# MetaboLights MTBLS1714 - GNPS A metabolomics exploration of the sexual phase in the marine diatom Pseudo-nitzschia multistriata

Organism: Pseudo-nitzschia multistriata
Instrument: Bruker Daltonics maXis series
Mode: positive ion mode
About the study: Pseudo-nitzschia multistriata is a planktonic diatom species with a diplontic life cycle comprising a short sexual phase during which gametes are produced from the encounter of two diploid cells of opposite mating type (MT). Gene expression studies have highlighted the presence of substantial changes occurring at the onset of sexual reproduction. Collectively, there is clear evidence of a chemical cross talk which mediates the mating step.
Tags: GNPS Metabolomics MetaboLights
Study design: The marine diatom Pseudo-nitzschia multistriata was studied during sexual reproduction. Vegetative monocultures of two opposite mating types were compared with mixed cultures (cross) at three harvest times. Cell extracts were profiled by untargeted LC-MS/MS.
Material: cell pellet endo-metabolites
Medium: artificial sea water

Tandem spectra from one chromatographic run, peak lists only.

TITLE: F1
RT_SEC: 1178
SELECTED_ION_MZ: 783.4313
Ion m/z   RA
783.430   1.00
556.226   0.02
555.223   0.06
329.027   0.04
270.986   0.02
198.965   0.02
184.074   0.04
168.954   0.01
$$$$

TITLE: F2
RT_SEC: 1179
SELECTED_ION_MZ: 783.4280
Ion m/z   RA
783.431   1.00
556.224   0.02
555.222   0.06
329.028   0.03
286.983   0.01
270.987   0.01
184.074   0.02
$$$$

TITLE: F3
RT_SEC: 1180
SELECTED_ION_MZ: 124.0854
Ion m/z   RA
124.087   1.00
122.097   0.38
106.066   0.05
83.061    0.07
$$$$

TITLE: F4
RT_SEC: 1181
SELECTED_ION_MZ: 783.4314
Ion m/z   RA
783.431   1.00
556.224   0.01
555.221   0.05
329.028   0.05
286.981   0.02
270.986   0.02
228.975   0.01
198.965   0.02
184.074   0.02
168.956   0.02
$$$$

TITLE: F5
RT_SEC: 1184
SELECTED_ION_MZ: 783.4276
Ion m/z   RA
783.430   1.00
556.223   0.01
555.221   0.06
329.028   0.04
286.981   0.02
270.986   0.02
198.966   0.01
184.073   0.02
$$$$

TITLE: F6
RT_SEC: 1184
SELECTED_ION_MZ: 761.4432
Ion m/z   RA
761.447   0.22
552.252   0.04
551.250   0.11
537.439   0.07
536.437   0.36
535.433   1.00
326.239   0.03
325.235   0.10
230.993   0.03
$$$$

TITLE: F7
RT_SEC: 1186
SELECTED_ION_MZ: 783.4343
Ion m/z   RA
783.429   1.00
555.220   0.06
329.028   0.04
270.986   0.03
228.975   0.01
198.965   0.02
184.072   0.02
$$$$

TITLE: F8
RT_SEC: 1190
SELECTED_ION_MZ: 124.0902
Ion m/z   RA
124.087   1.00
122.097   0.31
83.061    0.05
79.054    0.02
$$$$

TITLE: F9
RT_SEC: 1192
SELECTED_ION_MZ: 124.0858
Ion m/z   RA
124.087   1.00
122.097   0.24
106.065   0.03
83.060    0.05
$$$$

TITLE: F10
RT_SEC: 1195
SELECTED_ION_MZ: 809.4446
Ion m/z   RA
809.445   1.00
555.220   0.05
226.952   0.05
184.074   0.09
$$$$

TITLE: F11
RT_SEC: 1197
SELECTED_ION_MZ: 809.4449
Ion m/z   RA
809.445   1.00
329.028   0.07
270.985   0.05
184.073   0.07
$$$$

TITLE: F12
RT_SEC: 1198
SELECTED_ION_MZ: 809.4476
Ion m/z   RA
809.444   1.00
329.028   0.05
184.074   0.05
$$$$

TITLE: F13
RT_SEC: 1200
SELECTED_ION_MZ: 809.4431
Ion m/z   RA
809.445   1.00
581.236   0.03
555.220   0.04
329.028   0.04
184.073   0.04
$$$$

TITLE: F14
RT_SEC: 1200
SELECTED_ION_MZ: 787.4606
Ion m/z   RA
787.464   0.22
785.433   0.13
577.263   0.07
562.453   0.32
561.449   1.00
551.249   0.09
226.951   0.07
$$$$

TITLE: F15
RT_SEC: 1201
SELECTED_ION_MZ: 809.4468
Ion m/z   RA
809.446   1.00
555.221   0.04
329.027   0.07
184.075   0.05
$$$$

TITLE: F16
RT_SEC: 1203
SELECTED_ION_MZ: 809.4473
Ion m/z   RA
809.445   1.00
329.029   0.05
270.985   0.04
184.073   0.05
$$$$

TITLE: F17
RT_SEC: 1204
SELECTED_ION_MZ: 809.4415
Ion m/z   RA
809.445   1.00
581.237   0.03
329.027   0.06
226.951   0.04
184.073   0.05
90.977    0.03
$$$$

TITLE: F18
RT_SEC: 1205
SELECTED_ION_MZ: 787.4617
Ion m/z   RA
787.463   0.27
785.432   0.10
577.265   0.07
563.456   0.06
562.452   0.31
561.449   1.00
551.250   0.07
351.251   0.05
184.074   0.05
$$$$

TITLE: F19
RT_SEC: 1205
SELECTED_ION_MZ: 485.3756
Ion m/z   RA
485.381   1.00
$$$$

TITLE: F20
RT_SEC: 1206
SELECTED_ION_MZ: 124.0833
Ion m/z   RA
124.087   1.00
122.096   0.26
83.060    0.06
79.054    0.03
$$$$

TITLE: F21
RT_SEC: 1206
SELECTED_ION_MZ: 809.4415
Ion m/z   RA
809.445   1.00
555.219   0.03
329.028   0.05
270.985   0.03
184.074   0.03
$$$$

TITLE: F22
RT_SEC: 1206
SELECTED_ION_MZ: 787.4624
Ion m/z   RA
787.464   0.21
577.265   0.08
563.455   0.06
562.452   0.31
561.449   1.00
551.248   0.06
325.237   0.04
$$$$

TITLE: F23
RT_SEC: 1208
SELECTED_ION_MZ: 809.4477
Ion m/z   RA
809.444   1.00
581.237   0.03
555.219   0.05
329.027   0.06
270.985   0.04
226.951   0.03
184.073   0.06
$$$$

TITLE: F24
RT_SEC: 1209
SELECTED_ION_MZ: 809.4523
Ion m/z   RA
809.446   1.00
555.223   0.04
329.027   0.05
226.952   0.04
184.073   0.04
$$$$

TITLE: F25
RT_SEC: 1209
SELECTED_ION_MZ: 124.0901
Ion m/z   RA
124.087   1.00
122.097   0.35
83.060    0.04
77.038    0.04
$$$$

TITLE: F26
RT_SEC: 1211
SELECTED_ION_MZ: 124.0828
Ion m/z   RA
122.097   1.00
106.065   0.11
83.060    0.16
$$$$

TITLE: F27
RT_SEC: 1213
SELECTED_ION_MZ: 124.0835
Ion m/z   RA
124.087   1.00
122.097   0.39
83.060    0.08
82.065    0.04
79.054    0.05
$$$$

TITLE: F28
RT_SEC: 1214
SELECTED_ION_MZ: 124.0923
Ion m/z   RA
122.097   1.00
83.060    0.09
$$$$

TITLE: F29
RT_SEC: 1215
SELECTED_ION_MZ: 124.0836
Ion m/z   RA
124.087   1.00
122.097   0.25
106.065   0.03
83.060    0.06
82.066    0.03
$$$$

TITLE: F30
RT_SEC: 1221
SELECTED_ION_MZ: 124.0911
Ion m/z   RA
124.087   1.00
122.097   0.33
$$$$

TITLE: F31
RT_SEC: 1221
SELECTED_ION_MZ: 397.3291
Ion m/z   RA
397.329   1.00
$$$$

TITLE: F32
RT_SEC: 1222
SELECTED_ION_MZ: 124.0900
Ion m/z   RA
124.087   1.00
122.097   0.38
106.065   0.04
83.061    0.07
79.054    0.04
$$$$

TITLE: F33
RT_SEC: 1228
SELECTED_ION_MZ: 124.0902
Ion m/z   RA
124.087   1.00
122.096   0.29
83.060    0.08
79.054    0.03
$$$$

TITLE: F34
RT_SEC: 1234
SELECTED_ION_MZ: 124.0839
Ion m/z   RA
124.087   1.00
122.097   0.33
106.066   0.03
83.060    0.06
82.065    0.02
$$$$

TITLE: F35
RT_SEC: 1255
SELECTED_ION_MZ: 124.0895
Ion m/z   RA
124.087   1.00
122.096   0.39
106.065   0.04
83.060    0.07
64.927    0.02
$$$$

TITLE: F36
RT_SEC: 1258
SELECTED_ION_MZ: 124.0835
Ion m/z   RA
124.087   1.00
122.097   0.37
83.061    0.06
82.065    0.03
62.929    0.02
$$$$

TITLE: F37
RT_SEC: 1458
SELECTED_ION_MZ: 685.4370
Ion m/z   RA
685.437   1.00
$$$$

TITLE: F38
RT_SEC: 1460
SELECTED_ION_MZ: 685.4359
Ion m/z   RA
685.437   1.00
$$$$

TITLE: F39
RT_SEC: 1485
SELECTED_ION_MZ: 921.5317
Ion m/z   RA
921.530   0.07
905.522   0.11
904.525   0.10
903.520   0.13
645.230   0.17
644.235   0.13
643.232   0.36
642.226   0.09
628.221   0.12
627.220   0.42
626.224   0.44
625.222   1.00
539.204   0.07
538.208   0.07
537.206   0.21
523.185   0.07
522.181   0.09
509.175   0.08
494.186   0.07
493.178   0.09
483.218   0.08
464.176   0.08
$$$$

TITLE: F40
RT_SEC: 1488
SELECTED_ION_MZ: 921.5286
Ion m/z   RA
921.528   0.05
905.517   0.09
904.520   0.10
903.517   0.16
645.229   0.13
644.233   0.14
643.231   0.36
642.222   0.09
628.223   0.12
627.218   0.32
626.223   0.45
625.221   1.00
538.209   0.05
537.205   0.16
523.188   0.06
522.181   0.09
507.158   0.06
494.183   0.05
493.176   0.04
483.217   0.07
464.176   0.06
455.223   0.04
$$$$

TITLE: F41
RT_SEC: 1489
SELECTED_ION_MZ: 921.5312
Ion m/z   RA
921.525   0.07
905.519   0.07
904.519   0.09
903.517   0.18
645.228   0.14
644.232   0.15
643.230   0.37
642.223   0.06
628.220   0.10
627.217   0.37
626.223   0.42
625.220   1.00
538.207   0.08
537.204   0.17
523.187   0.10
522.181   0.09
519.193   0.05
507.157   0.07
493.178   0.06
487.211   0.05
483.217   0.06
464.176   0.05
$$$$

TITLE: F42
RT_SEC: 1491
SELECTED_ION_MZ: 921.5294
Ion m/z   RA
921.528   0.06
905.519   0.08
904.524   0.12
903.521   0.14
646.232   0.04
645.232   0.14
644.236   0.16
643.232   0.41
642.225   0.08
628.223   0.10
627.221   0.36
626.226   0.39
625.222   1.00
539.204   0.05
537.206   0.12
523.189   0.07
522.182   0.05
509.173   0.05
507.159   0.05
493.178   0.05
483.218   0.06
464.176   0.05
$$$$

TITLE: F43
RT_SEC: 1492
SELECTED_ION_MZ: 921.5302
Ion m/z   RA
921.528   0.08
905.519   0.07
904.522   0.10
903.520   0.17
645.230   0.14
644.234   0.17
643.231   0.38
642.222   0.07
628.221   0.10
627.220   0.34
626.224   0.40
625.221   1.00
538.208   0.06
537.206   0.15
523.188   0.06
522.183   0.07
509.174   0.05
507.158   0.06
494.184   0.05
493.179   0.06
487.214   0.05
464.176   0.05
$$$$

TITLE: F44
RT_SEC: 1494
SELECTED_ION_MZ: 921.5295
Ion m/z   RA
921.530   0.08
905.519   0.08
904.522   0.11
903.519   0.15
645.229   0.14
644.234   0.16
643.231   0.41
642.224   0.07
628.222   0.11
627.221   0.34
626.225   0.39
625.221   1.00
539.205   0.06
538.210   0.05
537.205   0.15
523.187   0.06
522.181   0.07
507.157   0.06
493.178   0.06
483.218   0.07
478.191   0.05
464.175   0.05
$$$$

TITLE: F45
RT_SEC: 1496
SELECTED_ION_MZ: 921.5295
Ion m/z   RA
921.527   0.07
905.517   0.07
904.520   0.09
903.517   0.18
645.229   0.11
644.232   0.13
643.231   0.33
642.222   0.06
628.221   0.10
627.219   0.31
626.224   0.39
625.220   1.00
539.205   0.04
538.207   0.05
537.205   0.15
523.186   0.06
522.180   0.08
507.159   0.05
495.158   0.05
494.185   0.05
493.179   0.05
483.217   0.06
$$$$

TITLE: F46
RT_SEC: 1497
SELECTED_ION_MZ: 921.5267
Ion m/z   RA
921.529   0.07
905.519   0.07
904.521   0.10
903.518   0.15
645.229   0.12
644.234   0.17
643.231   0.36
642.224   0.06
628.222   0.11
627.220   0.35
626.224   0.36
625.221   1.00
539.201   0.04
538.207   0.06
537.204   0.14
523.188   0.06
522.180   0.06
509.173   0.06
507.158   0.05
493.177   0.06
487.211   0.05
464.174   0.06
$$$$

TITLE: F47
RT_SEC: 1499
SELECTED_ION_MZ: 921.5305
Ion m/z   RA
921.529   0.06
905.520   0.07
904.522   0.10
903.519   0.14
645.229   0.13
644.235   0.14
643.232   0.37
642.224   0.05
628.221   0.11
627.220   0.34
626.224   0.37
625.222   1.00
539.203   0.07
538.209   0.06
537.205   0.15
523.188   0.05
522.181   0.06
519.195   0.05
509.172   0.05
507.159   0.04
493.178   0.04
483.218   0.05
$$$$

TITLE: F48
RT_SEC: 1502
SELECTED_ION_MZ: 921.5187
Ion m/z   RA
921.530   0.07
905.521   0.07
904.522   0.11
903.519   0.16
645.230   0.12
644.235   0.15
643.233   0.41
642.224   0.06
628.223   0.12
627.221   0.36
626.226   0.40
625.223   1.00
539.203   0.04
538.208   0.07
537.205   0.13
523.190   0.06
522.183   0.07
509.174   0.05
507.158   0.05
493.180   0.05
483.220   0.04
464.177   0.04
$$$$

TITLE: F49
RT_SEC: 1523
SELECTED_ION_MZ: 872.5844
Ion m/z   RA
872.574   0.42
595.282   0.11
594.278   0.43
593.274   1.00
592.267   0.20
534.258   0.09
533.253   0.28
505.222   0.11
473.233   0.09
462.236   0.13
461.230   0.37
460.224   0.49
459.217   0.30
447.217   0.10
446.208   0.16
445.202   0.15
434.242   0.07
433.238   0.15
433.200   0.05
432.192   0.09
431.186   0.15
$$$$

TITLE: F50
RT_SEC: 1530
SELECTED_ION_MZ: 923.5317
Ion m/z   RA
923.531   0.30
921.529   0.33
646.233   0.17
645.230   0.44
644.234   0.42
643.231   1.00
642.224   0.14
627.219   0.13
626.224   0.11
625.221   0.32
539.203   0.09
538.209   0.12
537.205   0.24
524.190   0.06
523.186   0.13
522.181   0.10
521.174   0.07
510.179   0.06
509.172   0.10
507.158   0.08
495.157   0.08
419.223   0.06
$$$$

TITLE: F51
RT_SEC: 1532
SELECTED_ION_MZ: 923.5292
Ion m/z   RA
923.530   0.25
921.529   0.33
646.233   0.13
645.230   0.44
644.234   0.41
643.231   1.00
642.222   0.13
627.220   0.13
626.223   0.13
625.220   0.24
539.203   0.10
538.208   0.12
537.204   0.24
524.182   0.06
523.187   0.15
522.181   0.11
509.172   0.10
508.163   0.06
507.159   0.07
495.158   0.09
487.212   0.08
441.184   0.06
$$$$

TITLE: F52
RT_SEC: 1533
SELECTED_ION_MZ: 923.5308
Ion m/z   RA
923.532   0.26
921.529   0.39
646.232   0.13
645.230   0.48
644.234   0.42
643.231   1.00
642.224   0.11
627.221   0.12
626.224   0.12
625.220   0.24
539.205   0.10
538.209   0.07
537.206   0.14
524.186   0.05
523.188   0.10
522.182   0.10
521.171   0.06
509.173   0.08
507.159   0.08
496.165   0.07
495.159   0.05
487.212   0.05
$$$$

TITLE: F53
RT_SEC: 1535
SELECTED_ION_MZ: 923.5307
Ion m/z   RA
923.534   0.18
921.531   0.33
646.233   0.20
645.232   0.44
644.236   0.48
643.233   1.00
642.225   0.15
627.220   0.11
626.226   0.11
625.222   0.23
539.204   0.09
538.211   0.07
537.207   0.19
525.185   0.05
524.183   0.05
523.191   0.10
522.180   0.08
521.175   0.05
509.174   0.07
507.159   0.05
496.164   0.05
495.159   0.06
$$$$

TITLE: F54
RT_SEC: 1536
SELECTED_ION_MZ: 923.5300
Ion m/z   RA
923.531   0.24
921.531   0.40
646.234   0.14
645.232   0.56
644.234   0.43
643.232   1.00
642.224   0.13
627.220   0.11
626.225   0.10
625.222   0.27
539.205   0.08
538.209   0.09
537.206   0.22
524.183   0.06
523.187   0.10
522.181   0.11
521.175   0.05
509.173   0.09
496.164   0.04
495.160   0.06
493.179   0.04
487.214   0.06
$$$$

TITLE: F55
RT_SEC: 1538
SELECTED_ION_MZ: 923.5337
Ion m/z   RA
923.531   0.25
921.528   0.38
646.232   0.15
645.230   0.41
644.233   0.40
643.232   1.00
642.222   0.11
627.220   0.11
626.225   0.11
625.222   0.19
539.203   0.08
538.208   0.08
537.205   0.22
524.181   0.06
523.187   0.10
522.181   0.10
510.178   0.05
509.174   0.07
507.158   0.08
496.165   0.06
495.157   0.07
494.185   0.05
$$$$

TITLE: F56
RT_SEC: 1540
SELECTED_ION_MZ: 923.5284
Ion m/z   RA
923.530   0.25
921.530   0.36
646.233   0.12
645.231   0.43
644.235   0.41
643.232   1.00
642.225   0.13
627.220   0.11
626.223   0.09
625.221   0.22
539.204   0.07
538.209   0.10
537.205   0.17
523.188   0.12
522.182   0.13
510.177   0.06
509.174   0.09
507.157   0.07
496.164   0.07
495.160   0.08
487.212   0.06
475.212   0.05
$$$$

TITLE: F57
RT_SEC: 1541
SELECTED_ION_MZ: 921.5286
Ion m/z   RA
921.529   0.42
919.584   0.15
887.558   0.10
646.231   0.11
645.230   0.34
644.234   0.37
643.231   1.00
642.223   0.13
627.220   0.09
626.224   0.10
625.221   0.26
539.203   0.06
538.209   0.06
537.206   0.19
523.187   0.07
522.181   0.11
509.172   0.08
504.246   0.05
496.165   0.05
495.157   0.05
487.212   0.05
466.230   0.06
$$$$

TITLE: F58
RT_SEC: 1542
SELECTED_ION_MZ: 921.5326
Ion m/z   RA
921.529   0.42
919.584   0.16
887.559   0.11
646.233   0.11
645.231   0.34
644.235   0.40
643.232   1.00
642.224   0.14
627.219   0.09
626.223   0.11
625.221   0.24
539.202   0.09
538.210   0.09
537.206   0.28
523.189   0.10
522.181   0.11
509.173   0.11
507.159   0.07
504.247   0.09
496.167   0.08
495.160   0.08
487.213   0.07
$$$$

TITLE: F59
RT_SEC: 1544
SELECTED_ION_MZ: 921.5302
Ion m/z   RA
921.529   0.40
919.587   0.12
887.561   0.08
646.232   0.10
645.230   0.33
644.234   0.40
643.232   1.00
642.223   0.14
640.283   0.05
627.220   0.07
626.225   0.09
625.221   0.23
538.209   0.06
537.206   0.17
523.189   0.10
522.181   0.08
509.173   0.07
507.160   0.05
504.249   0.06
496.166   0.05
495.160   0.06
466.233   0.05
$$$$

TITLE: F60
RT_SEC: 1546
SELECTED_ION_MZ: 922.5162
Ion m/z   RA
646.234   0.13
645.231   0.41
644.235   0.42
643.232   1.00
642.223   0.14
627.219   0.10
626.224   0.13
625.221   0.25
539.204   0.06
538.208   0.07
537.206   0.20
525.186   0.05
524.188   0.04
523.186   0.09
522.179   0.10
521.174   0.04
509.173   0.07
507.158   0.07
496.163   0.06
495.160   0.07
494.185   0.05
487.212   0.05
$$$$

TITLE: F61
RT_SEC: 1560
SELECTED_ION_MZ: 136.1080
Ion m/z   RA
134.096   0.41
121.088   1.00
120.081   0.93
106.065   0.26
79.055    0.27
77.038    0.29
$$$$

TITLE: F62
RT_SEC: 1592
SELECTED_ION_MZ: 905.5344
Ion m/z   RA
905.535   1.00
629.235   0.15
628.240   0.24
627.237   0.52
626.229   0.14
569.213   0.11
568.220   0.17
567.215   0.46
539.184   0.14
496.191   0.10
495.191   0.24
494.185   0.33
493.179   0.27
481.163   0.12
480.168   0.12
479.163   0.24
467.198   0.08
460.221   0.13
459.217   0.26
458.210   0.12
443.187   0.10
430.914   0.08
$$$$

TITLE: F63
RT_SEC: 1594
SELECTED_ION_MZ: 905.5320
Ion m/z   RA
905.534   1.00
629.233   0.14
628.240   0.22
627.235   0.49
626.230   0.10
569.212   0.11
568.218   0.15
567.215   0.41
539.184   0.08
496.185   0.10
495.191   0.22
494.185   0.29
493.179   0.18
481.175   0.08
481.162   0.08
480.167   0.10
479.163   0.19
460.222   0.10
459.217   0.26
458.209   0.08
444.194   0.06
443.187   0.08
$$$$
